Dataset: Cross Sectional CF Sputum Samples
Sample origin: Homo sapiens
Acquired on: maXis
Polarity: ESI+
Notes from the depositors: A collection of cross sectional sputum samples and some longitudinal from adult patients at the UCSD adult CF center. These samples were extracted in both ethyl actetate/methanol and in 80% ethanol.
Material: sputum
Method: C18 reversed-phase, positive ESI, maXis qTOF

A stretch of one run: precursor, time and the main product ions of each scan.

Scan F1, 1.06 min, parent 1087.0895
(120.0814,12) (166.0884,11) (204.0473,5) (271.0863,5) (302.0996,6) (497.2431,5) (503.1919,5) (637.6213,7) (922.0107,100) (923.0059,21)

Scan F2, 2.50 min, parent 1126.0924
(146.0592,9) (159.0747,11) (188.0715,44) (205.0975,100) (206.1024,17) (360.1338,9) (760.2390,10) (811.3824,10) (833.4097,9) (922.0070,28)

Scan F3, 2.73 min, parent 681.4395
(136.0759,16) (215.1381,38) (252.1420,38) (320.1716,17) (387.2945,54) (433.2703,24) (550.3463,17) (638.4303,64) (639.4313,17) (681.4391,100)

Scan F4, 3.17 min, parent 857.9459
(355.2019,13) (400.2152,17) (445.2509,19) (514.2584,13) (517.2888,18) (520.1944,13) (680.2929,17) (695.3598,17) (765.7421,12) (857.9385,100)

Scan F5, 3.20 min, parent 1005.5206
(418.2308,30) (418.2812,21) (466.2326,22) (870.4496,21) (888.4405,32) (889.4460,28) (988.5161,29) (1001.5207,27) (1002.5328,21) (1005.5128,100)

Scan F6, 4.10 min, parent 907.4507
(230.0751,39) (289.1862,34) (343.1633,100) (418.2359,33) (490.2284,63) (548.2701,59) (565.2935,40) (619.2719,40) (759.3279,31) (907.4495,100)

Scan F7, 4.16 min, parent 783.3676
(101.0681,24) (132.1008,21) (183.1492,56) (211.1417,19) (243.1358,31) (243.1525,20) (369.1381,32) (415.2317,100) (416.2375,26) (466.1953,37)

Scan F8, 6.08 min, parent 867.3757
(168.0406,6) (185.1646,7) (197.1296,9) (213.1605,7) (358.1714,6) (391.6853,6) (437.1859,11) (453.1672,100) (454.1691,32) (568.3397,6)

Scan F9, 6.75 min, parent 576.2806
(86.0061,17) (104.1088,43) (105.1029,14) (184.0717,18) (213.9640,16) (313.2714,18) (459.2442,100) (460.2485,21) (518.3179,25) (573.2460,16)

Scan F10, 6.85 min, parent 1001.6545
(184.0733,39) (480.3009,9) (518.3196,18) (519.3201,10) (522.3524,100) (523.3547,25) (524.2754,12) (524.3587,13) (544.3372,39) (545.3430,13)

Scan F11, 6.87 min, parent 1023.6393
(104.1048,10) (184.0734,14) (459.2473,14) (485.2628,11) (497.3280,14) (502.2387,11) (502.2922,11) (544.3354,100) (545.3334,43) (546.2767,11)

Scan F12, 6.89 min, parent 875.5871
(217.1334,14) (420.2748,23) (438.2950,100) (439.3083,33) (477.3551,13) (486.2601,13) (497.3413,14) (522.3635,14) (524.3555,14) (544.3264,30)
